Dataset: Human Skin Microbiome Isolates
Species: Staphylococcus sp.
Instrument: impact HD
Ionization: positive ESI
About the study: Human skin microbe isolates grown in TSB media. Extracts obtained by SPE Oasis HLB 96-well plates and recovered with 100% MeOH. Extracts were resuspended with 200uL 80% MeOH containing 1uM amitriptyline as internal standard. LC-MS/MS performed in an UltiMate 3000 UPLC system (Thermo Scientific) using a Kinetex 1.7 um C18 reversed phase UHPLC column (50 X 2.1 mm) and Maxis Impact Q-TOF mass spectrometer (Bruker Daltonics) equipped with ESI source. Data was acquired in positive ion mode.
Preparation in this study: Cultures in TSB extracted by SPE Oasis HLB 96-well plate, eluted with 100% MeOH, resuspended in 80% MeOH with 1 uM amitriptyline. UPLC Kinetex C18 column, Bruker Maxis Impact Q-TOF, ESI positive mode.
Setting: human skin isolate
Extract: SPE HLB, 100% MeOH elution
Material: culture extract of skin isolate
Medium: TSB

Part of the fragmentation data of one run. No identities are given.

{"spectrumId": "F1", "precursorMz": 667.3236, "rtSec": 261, "data": [[213.047,50],[264.098,1000],[265.101,198],[292.095,874],[293.098,164]]}

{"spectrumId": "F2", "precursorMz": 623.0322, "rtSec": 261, "data": [[125.962,43],[269.921,46],[287.935,45],[289.929,63],[291.926,52],[329.947,44],[331.943,118],[351.951,87],[353.945,61],[393.964,238],[395.958,43],[413.970,147],[415.965,143],[455.981,197],[457.978,60],[475.989,257],[477.985,417],[540.003,1000],[541.006,97],[558.016,354],[623.031,886]]}

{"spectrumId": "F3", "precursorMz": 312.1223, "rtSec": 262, "data": [[167.036,707],[168.039,65],[181.053,55],[185.048,1000],[186.050,149],[195.034,88],[213.046,262],[248.101,175],[266.112,505],[267.114,66]]}

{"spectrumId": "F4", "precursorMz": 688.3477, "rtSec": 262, "data": [[70.026,87],[116.040,155],[183.127,638],[184.128,59],[211.124,452],[212.126,111],[229.135,100],[250.044,50],[268.056,315],[269.060,51],[326.196,207],[335.140,1000],[336.142,237],[363.134,670],[364.138,179],[460.191,128]]}

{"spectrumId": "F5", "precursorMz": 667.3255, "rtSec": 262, "data": [[229.136,42],[264.097,1000],[265.101,186],[292.094,897],[293.098,211],[295.151,82],[473.270,81]]}

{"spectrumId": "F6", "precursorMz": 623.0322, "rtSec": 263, "data": [[125.962,41],[269.922,52],[287.934,47],[289.930,75],[290.915,48],[291.925,42],[329.947,46],[331.943,157],[351.952,85],[373.956,44],[393.963,272],[395.958,47],[413.971,165],[415.966,150],[455.983,222],[457.978,63],[475.989,263],[477.985,406],[478.985,49],[540.003,1000],[541.007,99],[558.015,352],[559.018,41],[623.032,899]]}

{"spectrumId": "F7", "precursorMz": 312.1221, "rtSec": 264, "data": [[140.023,65],[167.036,667],[168.039,125],[181.052,48],[185.048,1000],[186.052,133],[194.050,63],[195.034,116],[213.046,339],[248.100,170],[266.113,668],[267.116,80]]}

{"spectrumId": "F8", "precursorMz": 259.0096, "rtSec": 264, "data": [[74.893,70],[86.060,102],[98.942,82],[100.956,42],[112.958,70],[118.972,79],[130.973,1000],[148.986,688],[166.952,75],[166.997,265],[202.976,43],[240.039,49]]}

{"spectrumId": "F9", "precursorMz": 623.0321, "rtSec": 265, "data": [[125.962,49],[269.922,50],[289.929,73],[290.913,41],[291.927,41],[311.934,43],[329.946,50],[331.943,131],[351.951,87],[353.944,42],[393.963,239],[395.958,41],[413.970,152],[415.965,154],[455.983,222],[457.978,77],[475.990,260],[477.985,400],[478.982,48],[540.004,1000],[541.006,92],[558.015,335],[623.031,916]]}

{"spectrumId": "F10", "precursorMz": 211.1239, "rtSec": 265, "data": [[70.026,514],[71.029,56],[86.060,331],[92.984,112],[98.027,855],[99.029,60],[110.029,59],[111.994,99],[114.060,532],[122.994,54],[130.973,141],[134.995,110],[137.042,103],[138.100,766],[139.105,64],[148.986,75],[153.040,103],[154.048,931],[155.047,54],[155.133,94],[166.098,145],[167.130,59],[169.050,91],[183.127,373],[194.098,92],[197.104,88],[209.107,58],[211.124,1000]]}

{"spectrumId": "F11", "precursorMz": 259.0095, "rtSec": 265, "data": [[82.944,63],[98.943,100],[100.958,66],[107.017,52],[112.958,48],[116.955,41],[130.973,1000],[148.985,644],[155.037,62],[166.953,92],[166.999,173],[184.966,58],[186.962,52],[223.030,53]]}

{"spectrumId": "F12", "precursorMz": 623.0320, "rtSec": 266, "data": [[287.934,44],[289.929,82],[290.914,43],[291.925,51],[309.938,41],[311.937,44],[331.942,125],[351.950,104],[353.945,53],[373.956,43],[393.963,219],[413.971,149],[415.965,145],[455.982,189],[457.977,62],[475.990,229],[477.984,393],[478.981,42],[540.004,1000],[541.006,84],[558.015,342],[623.032,830]]}

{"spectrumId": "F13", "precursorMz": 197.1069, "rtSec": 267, "data": [[70.027,358],[72.043,135],[98.026,691],[98.942,46],[100.042,115],[109.056,57],[111.994,45],[124.082,552],[126.013,46],[127.062,57],[130.972,63],[137.042,74],[140.083,43],[141.111,102],[153.039,238],[154.047,1000],[155.053,64],[169.109,481],[195.089,95],[197.107,500]]}

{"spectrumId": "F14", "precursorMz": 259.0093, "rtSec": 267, "data": [[98.941,96],[100.959,54],[112.961,45],[130.972,1000],[148.985,634],[166.953,50],[166.999,240],[184.966,73],[185.012,46],[202.978,43]]}

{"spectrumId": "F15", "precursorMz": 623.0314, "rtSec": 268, "data": [[269.922,43],[287.934,42],[289.930,74],[290.914,50],[291.923,44],[329.947,50],[331.942,108],[333.938,42],[351.950,81],[353.945,57],[393.962,249],[395.959,44],[413.970,154],[415.964,132],[455.982,216],[457.979,61],[475.989,237],[477.985,391],[540.003,1000],[541.006,85],[558.016,344],[623.031,903]]}

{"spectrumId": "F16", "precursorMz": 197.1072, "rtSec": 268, "data": [[70.026,389],[72.043,122],[92.985,105],[98.026,510],[100.042,141],[124.082,398],[124.987,42],[137.041,86],[141.109,112],[153.040,138],[154.048,1000],[155.054,59],[169.108,285],[180.080,82],[197.107,310]]}

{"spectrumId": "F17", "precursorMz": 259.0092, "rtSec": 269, "data": [[98.943,167],[100.958,50],[112.959,94],[130.973,1000],[148.985,557],[166.953,95],[166.998,284]]}

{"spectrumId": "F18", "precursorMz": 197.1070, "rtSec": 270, "data": [[70.026,409],[72.042,118],[91.018,51],[92.988,51],[98.026,578],[100.041,139],[109.058,59],[111.993,46],[124.082,769],[126.013,55],[126.051,78],[135.018,42],[137.043,71],[141.110,111],[150.938,52],[152.079,93],[153.040,167],[154.047,1000],[155.052,136],[166.998,57],[169.108,359],[180.080,60],[181.054,49],[195.093,70],[197.108,452]]}

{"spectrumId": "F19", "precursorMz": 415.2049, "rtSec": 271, "data": [[107.053,116],[119.055,1000],[120.058,124],[135.052,119]]}

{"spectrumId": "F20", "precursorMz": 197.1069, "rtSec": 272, "data": [[68.009,56],[70.027,361],[72.043,179],[95.016,77],[98.027,690],[100.043,59],[109.047,66],[111.997,43],[120.997,103],[124.082,583],[126.049,44],[141.110,106],[149.081,48],[152.083,71],[153.041,188],[154.047,1000],[169.110,385],[180.079,102],[197.106,424]]}

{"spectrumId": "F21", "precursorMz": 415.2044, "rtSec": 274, "data": [[91.020,62],[107.053,112],[119.055,1000],[120.059,136],[133.034,65],[135.052,155],[148.987,43]]}

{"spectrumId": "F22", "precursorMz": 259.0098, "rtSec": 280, "data": [[98.942,85],[112.960,122],[130.973,1000],[136.045,48],[148.985,532],[166.952,113],[166.997,251],[168.950,75],[184.968,73],[197.104,40],[223.032,41]]}

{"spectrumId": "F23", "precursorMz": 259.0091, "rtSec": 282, "data": [[86.940,47],[98.025,41],[98.942,111],[112.959,127],[130.972,1000],[134.969,54],[136.045,49],[136.982,43],[148.986,867],[149.988,48],[166.955,124],[166.998,306],[172.002,45],[184.965,96]]}

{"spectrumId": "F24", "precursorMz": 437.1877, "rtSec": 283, "data": [[130.971,142],[171.039,54],[183.123,60],[259.076,74],[303.107,125],[304.115,46],[318.232,50],[437.188,1000]]}

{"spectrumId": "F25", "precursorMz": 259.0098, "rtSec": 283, "data": [[98.942,113],[100.958,73],[112.959,113],[130.973,1000],[136.045,49],[148.986,603],[166.954,54],[166.998,199],[186.965,44],[223.029,70]]}

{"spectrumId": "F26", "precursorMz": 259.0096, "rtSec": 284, "data": [[98.943,93],[112.959,91],[116.955,58],[130.973,1000],[136.046,102],[148.986,792],[166.953,75],[166.997,235],[184.966,86],[223.027,73]]}

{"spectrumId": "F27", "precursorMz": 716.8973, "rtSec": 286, "data": [[84.042,96],[86.060,707],[129.073,298],[148.016,209],[150.980,105],[176.015,1000],[183.089,100],[187.121,133],[189.067,109],[199.161,129],[201.103,293],[219.061,272],[229.042,117],[229.099,333],[231.062,208],[243.127,103],[247.059,950],[248.061,234],[258.088,209],[272.146,88],[286.126,222],[290.112,88],[300.144,148],[318.100,394],[342.190,105],[369.132,143],[371.188,92],[385.201,125],[387.179,107],[390.208,101],[415.126,192],[422.266,104],[433.128,390],[434.134,117],[482.222,111],[550.374,97]]}

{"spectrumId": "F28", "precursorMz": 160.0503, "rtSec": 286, "data": [[86.939,44],[92.986,179],[103.020,66],[105.036,58],[112.958,63],[115.023,293],[117.027,219],[118.035,43],[129.025,58],[130.036,1000],[130.971,60],[131.042,155],[132.052,179],[142.037,80],[143.046,297],[158.035,126],[160.050,376]]}

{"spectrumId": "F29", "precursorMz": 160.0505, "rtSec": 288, "data": [[56.926,45],[82.946,73],[92.987,208],[98.986,48],[100.957,44],[111.996,44],[115.023,209],[117.026,192],[130.036,1000],[131.040,84],[132.052,265],[142.037,82],[143.046,366],[160.050,386]]}

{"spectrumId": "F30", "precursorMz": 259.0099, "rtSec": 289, "data": [[98.942,86],[107.016,49],[112.960,128],[116.955,60],[118.970,47],[130.973,1000],[148.986,705],[166.953,116],[166.996,185],[184.966,98],[223.030,112]]}

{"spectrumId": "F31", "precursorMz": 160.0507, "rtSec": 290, "data": [[92.986,103],[105.038,84],[115.024,267],[117.027,182],[118.040,64],[130.036,1000],[130.973,53],[131.040,95],[132.052,276],[142.038,114],[143.046,323],[158.036,55],[160.051,476]]}

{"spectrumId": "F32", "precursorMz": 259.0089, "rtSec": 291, "data": [[98.941,79],[111.995,42],[130.973,1000],[148.985,605],[166.955,57],[166.999,319],[184.965,89],[186.965,44]]}

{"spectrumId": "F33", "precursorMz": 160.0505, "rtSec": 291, "data": [[92.984,126],[104.017,44],[111.995,53],[115.024,133],[116.020,48],[117.026,172],[130.036,1000],[131.040,97],[132.052,193],[142.038,132],[143.045,161],[158.036,68],[160.051,459]]}

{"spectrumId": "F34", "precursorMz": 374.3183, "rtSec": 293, "data": [[112.959,54],[130.971,278],[148.986,281],[166.997,88],[223.030,65],[255.216,1000],[256.217,195],[318.222,54],[374.317,62]]}

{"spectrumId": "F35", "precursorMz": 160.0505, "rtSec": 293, "data": [[83.979,138],[92.985,87],[111.996,58],[112.958,51],[115.023,184],[117.026,117],[130.036,1000],[131.041,170],[132.052,211],[143.046,178],[144.030,45],[158.033,107],[160.050,251]]}

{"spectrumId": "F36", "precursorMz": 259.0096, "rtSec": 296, "data": [[98.942,81],[107.018,51],[112.957,82],[130.972,1000],[136.047,51],[148.986,538],[166.954,118],[166.998,207]]}

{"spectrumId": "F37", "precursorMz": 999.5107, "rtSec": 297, "data": [[212.083,150],[247.087,100],[327.118,198],[344.146,1000],[345.149,163],[362.095,59],[509.166,92],[608.238,67],[644.262,84]]}

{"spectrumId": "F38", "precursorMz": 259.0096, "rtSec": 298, "data": [[100.958,48],[112.957,89],[130.973,1000],[148.986,579],[166.952,130],[166.998,275],[204.117,47],[223.031,70]]}

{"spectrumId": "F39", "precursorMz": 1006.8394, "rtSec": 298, "data": [[120.052,101],[129.075,40],[150.982,48],[212.083,134],[247.089,53],[327.117,151],[344.145,1000],[345.147,134],[362.095,81],[509.166,84],[608.240,62],[644.266,66],[1003.865,71],[1004.182,118],[1004.515,55],[1004.863,63],[1006.839,105]]}

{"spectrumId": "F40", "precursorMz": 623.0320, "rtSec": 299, "data": [[125.961,58],[269.922,46],[287.934,51],[289.929,77],[290.914,48],[291.923,50],[329.948,42],[331.943,138],[351.950,116],[352.935,45],[353.947,40],[373.955,44],[393.963,264],[395.960,45],[413.970,170],[415.966,140],[455.982,221],[457.979,58],[475.990,255],[477.985,388],[540.003,1000],[541.005,101],[558.014,347],[623.032,852]]}
